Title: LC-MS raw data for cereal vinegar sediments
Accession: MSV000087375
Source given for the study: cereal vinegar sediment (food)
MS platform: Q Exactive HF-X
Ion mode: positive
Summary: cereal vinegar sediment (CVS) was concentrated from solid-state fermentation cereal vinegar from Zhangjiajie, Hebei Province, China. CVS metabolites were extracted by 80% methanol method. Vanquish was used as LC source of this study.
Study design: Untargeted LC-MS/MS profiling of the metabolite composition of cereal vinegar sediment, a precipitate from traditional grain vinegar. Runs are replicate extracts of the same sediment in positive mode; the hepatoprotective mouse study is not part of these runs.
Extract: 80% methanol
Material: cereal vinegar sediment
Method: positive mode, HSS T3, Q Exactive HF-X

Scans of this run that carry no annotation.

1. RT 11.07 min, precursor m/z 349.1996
81.0340 7.50 / 83.0499 5.07 / 95.0498 5.89 / 95.0860 5.59 / 97.1026 4.85 / 120.0816 7.82 / 149.0609 6.05 / 176.0731 7.89 / 187.1116 4.67 / 189.0923 5.72 / 223.8711 5.53 / 306.1362 6.40 / 306.7082 5.00 / 331.1153 7.57 / 331.1920 9.65 / 349.2023 100.00.

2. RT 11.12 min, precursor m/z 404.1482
81.0341 6.29 / 86.0971 11.90 / 95.0499 9.22 / 121.0293 7.39 / 149.0607 6.43 / 164.1074 7.13 / 177.0552 20.86 / 192.1036 11.58 / 227.0956 8.95 / 228.1026 13.90 / 240.1034 12.33 / 309.0777 9.45 / 310.1106 12.37 / 351.0871 8.84 / 386.2402 10.66 / 394.3208 8.00 / 404.1535 100.00.

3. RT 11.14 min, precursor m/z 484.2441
70.0662 5.08 / 76.9724 4.03 / 81.0346 5.26 / 86.0971 5.28 / 193.0864 15.22 / 310.1197 16.09 / 341.1869 100.00 / 341.2310 8.04 / 398.8064 4.29 / 452.4638 5.08.

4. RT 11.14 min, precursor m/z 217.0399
72.0817 5.61 / 105.0341 3.91 / 121.0292 8.01 / 128.9510 3.07 / 130.0084 4.36 / 148.0190 52.59 / 157.0656 3.10 / 158.0031 4.09 / 161.0601 4.46 / 166.0297 39.14 / 172.1127 4.42 / 175.0762 3.60 / 176.0141 100.00 / 176.0712 3.92 / 176.9724 10.96 / 189.0559 19.85 / 190.0869 5.05 / 194.0244 10.11 / 194.0428 3.27 / 199.0764 3.00 / 199.1160 12.66 / 200.1287 30.93.

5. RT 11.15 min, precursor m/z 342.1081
69.0703 4.98 / 70.0658 3.31 / 81.0339 4.17 / 81.0705 4.29 / 86.0967 8.35 / 95.0497 4.38 / 109.0288 3.84 / 109.0654 11.26 / 109.1020 3.89 / 185.0717 32.86 / 195.0552 5.47 / 212.0830 12.60 / 213.0440 5.01 / 213.0667 89.60 / 243.0773 9.71 / 296.1035 100.00 / 296.1408 5.94 / 297.1077 4.96 / 324.0964 32.08.

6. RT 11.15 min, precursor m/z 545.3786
70.0660 48.29 / 75.1020 6.03 / 93.0870 6.13 / 108.0289 6.41 / 292.1478 6.88 / 307.6689 7.37 / 425.2753 7.50 / 443.3282 100.00 / 473.3356 10.29.

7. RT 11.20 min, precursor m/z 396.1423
57.0343 27.00 / 70.0658 86.58 / 81.0337 30.74 / 86.0972 47.14 / 105.0704 53.89 / 137.0597 93.90 / 152.0712 31.33 / 228.9843 29.94 / 250.1757 30.45 / 350.1005 75.71 / 378.0975 100.00 / 396.1432 95.96.

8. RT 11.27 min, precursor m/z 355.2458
109.0654 9.53 / 137.0601 100.00 / 138.0637 4.51 / 231.0661 10.66 / 337.1095 4.04 / 355.2443 11.85.

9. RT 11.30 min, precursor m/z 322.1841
81.0345 4.00 / 86.0972 5.92 / 95.0497 3.74 / 95.0865 3.40 / 109.0290 3.86 / 109.0649 3.64 / 109.1016 3.60 / 168.0657 4.19 / 173.8997 3.06 / 174.0550 2.81 / 178.0890 3.60 / 192.1019 6.04 / 211.0762 5.60 / 212.1073 5.40 / 214.0863 5.04 / 232.1536 10.30 / 244.1525 3.84 / 276.1252 5.11 / 276.1591 3.03 / 277.1554 8.48 / 281.0851 3.36 / 286.1620 6.59 / 293.0311 2.96 / 294.1133 9.95 / 294.1487 3.14 / 295.0692 3.30 / 304.0951 3.09 / 304.1736 10.60 / 305.0897 3.13 / 322.1852 100.00.

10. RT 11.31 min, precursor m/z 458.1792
86.0971 19.07 / 167.0701 5.18 / 297.1605 100.00 / 325.1555 5.57 / 345.1426 6.02.

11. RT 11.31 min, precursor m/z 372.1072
51.0605 26.94 / 73.9252 31.65 / 90.9617 29.18 / 95.0496 96.19 / 125.0236 100.00 / 137.0596 34.76 / 163.0755 77.32 / 211.0752 61.71 / 221.9181 47.36 / 228.0661 49.35 / 272.0557 35.86 / 353.2001 76.58 / 354.0956 38.29 / 354.2035 84.88.

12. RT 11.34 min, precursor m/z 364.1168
50.9103 20.41 / 70.0657 27.71 / 81.0341 36.31 / 86.0972 42.29 / 183.0818 27.07 / 211.0756 60.52 / 250.1224 68.05 / 282.1393 33.05 / 300.1506 70.61 / 302.0858 22.30 / 306.1404 51.49 / 308.0916 32.32 / 318.1128 35.43 / 319.0698 27.18 / 336.1242 44.88 / 364.1130 100.00.

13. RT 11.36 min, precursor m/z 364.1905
70.0659 5.23 / 81.0341 4.68 / 87.9178 3.63 / 132.0310 3.74 / 152.0816 4.03 / 198.8201 4.37 / 211.0757 10.19 / 220.1449 6.91 / 248.0994 3.75 / 250.1225 11.30 / 282.1377 7.79 / 300.1507 13.21 / 303.0876 5.21 / 318.1115 6.02 / 336.1227 8.87 / 364.1917 100.00.

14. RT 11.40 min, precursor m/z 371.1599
67.0552 4.22 / 70.0661 5.39 / 81.0706 7.00 / 85.0178 4.60 / 89.0598 5.15 / 99.0935 4.35 / 101.0604 4.31 / 109.1011 5.83 / 111.9344 4.65 / 133.0857 5.58 / 135.1177 5.25 / 177.0544 9.00 / 178.0873 7.18 / 206.0827 4.89 / 211.0764 5.15 / 212.1265 6.07 / 268.1222 38.11 / 311.1401 100.00 / 325.1556 7.03 / 348.1027 10.50 / 353.1989 9.96 / 354.1361 10.52 / 371.1586 55.32.

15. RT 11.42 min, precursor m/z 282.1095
135.0919 5.07 / 136.0958 4.43 / 150.1113 4.17 / 177.1029 18.64 / 178.1063 31.84 / 195.1133 54.25 / 196.1167 100.00 / 282.1090 12.74.

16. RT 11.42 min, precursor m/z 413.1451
86.0972 3.66 / 118.0705 3.69 / 137.0309 3.45 / 145.0697 3.05 / 209.8780 3.36 / 213.1625 3.32 / 228.1412 3.62 / 254.1388 8.09 / 259.0592 3.45 / 266.1368 6.22 / 292.1096 24.29 / 310.1196 100.00 / 367.1383 8.45.

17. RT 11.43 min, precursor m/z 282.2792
135.0924 5.79 / 136.0960 4.35 / 150.1111 4.47 / 177.1030 16.05 / 178.1064 29.39 / 195.1134 50.39 / 196.1167 100.00 / 197.1185 3.78 / 236.1281 3.15 / 282.2801 43.80.

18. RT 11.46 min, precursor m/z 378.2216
70.0659 3.87 / 72.0814 3.48 / 86.0969 6.29 / 93.0704 3.18 / 105.0700 3.47 / 121.1017 4.02 / 144.0653 6.67 / 160.1446 3.54 / 161.1322 3.28 / 177.0541 3.12 / 187.0607 6.87 / 188.0678 5.44 / 235.1134 3.96 / 253.0976 3.38 / 255.1181 14.98 / 261.1609 3.68 / 273.1286 19.01 / 304.1377 3.97 / 319.1869 8.19 / 337.1966 71.48 / 338.1989 4.24 / 355.2068 100.00 / 356.2094 3.14 / 360.0861 3.27.

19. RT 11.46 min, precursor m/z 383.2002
70.0661 3.29 / 208.1707 6.37 / 257.0966 5.59 / 269.0947 3.20 / 303.0911 3.47 / 304.0937 27.22 / 305.1003 5.52 / 319.1198 7.20 / 337.1246 4.80 / 339.1248 3.13 / 347.1111 34.20 / 348.2904 4.55 / 351.0872 11.82 / 355.2092 4.92 / 365.1218 100.00 / 365.1891 7.60 / 366.1256 5.82 / 383.2000 3.21.

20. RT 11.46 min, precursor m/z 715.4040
70.0657 3.21 / 165.0202 3.12 / 245.0475 38.70 / 257.0845 4.10 / 267.0687 100.00 / 271.0624 4.10 / 285.0791 26.81 / 331.1357 4.04 / 349.1461 37.01 / 367.1570 32.98 / 385.1696 10.21 / 403.2062 3.99 / 486.3433 3.23 / 709.0734 3.26.

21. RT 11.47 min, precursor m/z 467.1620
78.0922 3.59 / 85.0803 3.52 / 126.0224 4.30 / 153.9542 3.80 / 251.0959 4.47 / 269.1063 6.32 / 333.1747 6.68 / 349.1267 4.62 / 351.1842 6.93 / 369.1953 100.00 / 387.2059 22.61 / 449.1737 5.12.

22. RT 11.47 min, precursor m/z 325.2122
55.0551 9.18 / 69.0707 16.42 / 81.0344 51.90 / 81.0705 14.50 / 83.0498 8.09 / 86.0973 26.95 / 95.0501 8.47 / 95.0861 18.84 / 105.0706 10.14 / 107.0499 11.41 / 111.0813 8.36 / 121.0288 17.32 / 123.1174 8.19 / 135.0448 10.39 / 137.0960 7.65 / 166.1234 100.00 / 178.0859 8.43 / 180.1014 9.18 / 194.1182 12.00 / 201.0551 7.75 / 247.1817 43.60 / 248.0923 13.37 / 252.1034 8.21 / 252.1386 9.39 / 257.1292 12.29 / 261.0920 9.12 / 265.0856 30.15 / 265.1914 36.11 / 279.1055 9.14 / 280.1331 38.21 / 284.1166 11.82 / 284.2958 17.27 / 293.0825 17.53 / 307.0981 28.25 / 307.2035 64.94 / 308.0986 8.53.

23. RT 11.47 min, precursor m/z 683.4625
70.0658 3.03 / 213.0980 4.61 / 253.1291 18.42 / 271.1405 5.43 / 317.1953 11.27 / 335.2073 35.13 / 353.2206 100.00 / 371.2286 30.98 / 394.2452 4.06.

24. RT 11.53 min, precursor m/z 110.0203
77.9995 100.00 / 78.9999 3.13 / 82.0659 12.76 / 87.0048 93.60 / 88.0050 10.42.

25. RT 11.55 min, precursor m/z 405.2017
57.9364 28.89 / 95.0497 33.23 / 130.0280 28.91 / 164.1076 100.00 / 165.1105 96.71 / 192.1020 51.19 / 221.8292 40.00 / 228.1054 37.07 / 246.1133 81.97 / 262.1430 33.13 / 306.1357 47.42 / 359.1987 37.21 / 365.1915 58.40 / 371.4419 36.78.

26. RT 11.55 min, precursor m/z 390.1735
265.0975 5.27 / 272.1641 3.37 / 273.1679 11.61 / 331.1371 3.86 / 349.1015 5.57 / 349.1470 100.00 / 350.1509 5.71 / 362.1491 3.52 / 367.1573 19.71 / 369.1938 3.56 / 372.1827 15.65.

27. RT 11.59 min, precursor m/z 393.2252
57.0706 4.78 / 69.0705 4.47 / 72.0813 6.74 / 86.0969 9.19 / 93.0700 6.45 / 95.0862 4.44 / 96.0448 6.97 / 107.0855 3.81 / 116.0710 11.76 / 120.0812 5.08 / 135.1179 5.33 / 136.0755 5.48 / 165.0548 6.84 / 173.9064 4.82 / 178.0860 5.01 / 179.0893 4.98 / 182.0811 7.27 / 189.0556 3.46 / 200.1060 7.58 / 232.1339 12.46 / 234.1508 3.99 / 250.1556 12.56 / 260.1291 5.03 / 350.7810 4.30 / 352.1907 12.46 / 353.2187 6.27 / 354.9467 4.31 / 393.2283 100.00.

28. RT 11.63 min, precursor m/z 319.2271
69.0707 43.52 / 81.0336 52.98 / 81.0705 87.49 / 93.0705 58.40 / 94.0683 38.96 / 95.0494 52.36 / 95.0856 89.60 / 109.0652 53.36 / 109.1013 100.00 / 119.0862 48.67 / 121.1017 69.41 / 123.1172 88.77 / 149.1333 50.61 / 169.0495 77.75 / 178.1235 42.88 / 194.1176 46.30 / 206.0814 48.92 / 228.1161 42.83 / 273.1597 60.90 / 274.1438 43.10 / 291.1713 65.80 / 301.1825 68.74 / 301.2177 49.00 / 302.1036 62.24.

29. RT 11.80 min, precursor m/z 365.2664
70.0658 1.64 / 72.0814 2.10 / 86.0973 2.09 / 93.0705 2.06 / 95.0861 2.21 / 109.0289 1.80 / 138.0552 2.31 / 173.0837 1.85 / 234.1138 3.20 / 257.0693 2.58 / 279.0657 2.02 / 280.0721 4.80 / 319.1027 2.55 / 319.1471 3.27 / 319.1956 3.25 / 323.0914 3.58 / 333.1801 2.21 / 343.1562 2.41 / 365.2670 100.00.

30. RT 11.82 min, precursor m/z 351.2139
81.0341 4.09 / 86.0973 3.28 / 95.0862 3.07 / 109.1020 3.31 / 119.0868 2.35 / 147.1167 2.51 / 149.0964 2.77 / 166.0895 2.42 / 280.0361 2.19 / 305.1384 3.77 / 305.1856 3.64 / 306.1143 3.97 / 306.1530 3.94 / 309.0765 3.30 / 316.2313 3.42 / 323.0516 5.54 / 323.0973 3.92 / 334.1106 5.54 / 351.2166 100.00.

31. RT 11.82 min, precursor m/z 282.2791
81.0341 1.72 / 105.0706 2.99 / 108.0446 2.61 / 123.0917 1.72 / 124.0954 1.89 / 135.0919 2.09 / 136.0956 2.53 / 149.1076 2.08 / 150.1109 2.42 / 175.0870 1.84 / 177.1029 9.28 / 178.1065 17.33 / 187.0873 8.58 / 195.1134 29.54 / 196.1167 57.03 / 197.1180 2.01 / 265.0974 1.98 / 282.2795 100.00.

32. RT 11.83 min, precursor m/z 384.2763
86.0970 3.04 / 181.0497 3.52 / 221.8411 4.03 / 255.1505 10.78 / 285.1606 100.00 / 299.1786 3.50 / 325.1519 5.52 / 353.2596 23.97 / 366.3008 7.95 / 384.2779 11.90.

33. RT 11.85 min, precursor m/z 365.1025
102.0565 9.81 / 112.9095 9.51 / 121.0281 10.62 / 131.0495 10.29 / 138.0563 9.71 / 190.1234 88.98 / 210.0038 14.70 / 252.0813 10.15 / 260.8536 9.39 / 280.0732 39.66 / 295.0957 9.92 / 322.0824 11.84 / 323.0944 37.50 / 324.0071 10.98 / 333.1793 27.69 / 337.1160 13.47 / 347.1398 25.07 / 365.1071 100.00.

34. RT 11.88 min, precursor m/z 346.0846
62.9572 3.16 / 86.0975 5.05 / 92.0422 3.57 / 122.0606 3.95 / 152.1069 8.53 / 153.1111 5.47 / 161.0594 4.48 / 167.9747 24.28 / 178.0869 4.10 / 186.0923 7.23 / 187.0948 7.54 / 190.9908 100.00 / 191.9929 4.48 / 208.9794 3.21 / 226.9889 6.46 / 231.9805 3.42 / 246.1128 3.81 / 264.0330 3.59 / 272.1642 5.93 / 286.1104 3.68 / 300.1605 13.51 / 328.1180 4.28 / 328.1568 4.49.

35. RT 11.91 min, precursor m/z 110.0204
77.9996 100.00 / 78.9998 3.33 / 82.0659 3.13 / 87.0048 77.44 / 88.0050 9.36.

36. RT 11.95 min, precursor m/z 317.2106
98.9848 6.86 / 109.0291 6.98 / 216.1028 13.01 / 227.1185 8.31 / 235.0608 3.10 / 272.1653 100.00 / 299.2026 3.19 / 300.1025 3.48 / 317.2124 16.65.

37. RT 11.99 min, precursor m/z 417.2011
69.0707 4.88 / 99.8768 4.11 / 103.8740 4.04 / 120.9670 8.82 / 141.1884 3.89 / 145.0504 3.94 / 150.0681 7.94 / 151.0757 19.13 / 152.0826 4.72 / 167.0705 9.07 / 181.0502 6.93 / 191.1071 8.01 / 203.0334 5.08 / 208.1707 3.94 / 221.0454 9.33 / 227.0845 4.65 / 229.1229 7.53 / 255.0757 10.46 / 256.1705 100.00 / 257.1734 7.01 / 319.2249 13.44 / 325.1833 5.47 / 386.7510 3.78.

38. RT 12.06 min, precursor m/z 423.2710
95.0864 13.46 / 163.0765 18.35 / 230.1192 100.00 / 240.1036 25.76 / 266.1019 25.10 / 280.1438 16.37 / 294.0960 22.01 / 306.1377 12.92 / 351.2151 15.16 / 363.2500 79.18 / 400.2663 37.08.

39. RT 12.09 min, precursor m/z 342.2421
133.0659 4.31 / 241.1224 23.49 / 297.1595 100.00 / 299.1756 7.99 / 313.0860 23.97 / 314.0924 3.96 / 324.2194 3.84 / 324.2906 4.82.

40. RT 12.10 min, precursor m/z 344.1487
81.0344 3.55 / 242.1554 6.70 / 262.0764 3.95 / 265.0667 3.64 / 280.0865 9.47 / 297.1605 6.27 / 298.1034 6.79 / 298.1643 100.00 / 300.1778 7.92 / 316.1106 3.41 / 326.1424 4.66.
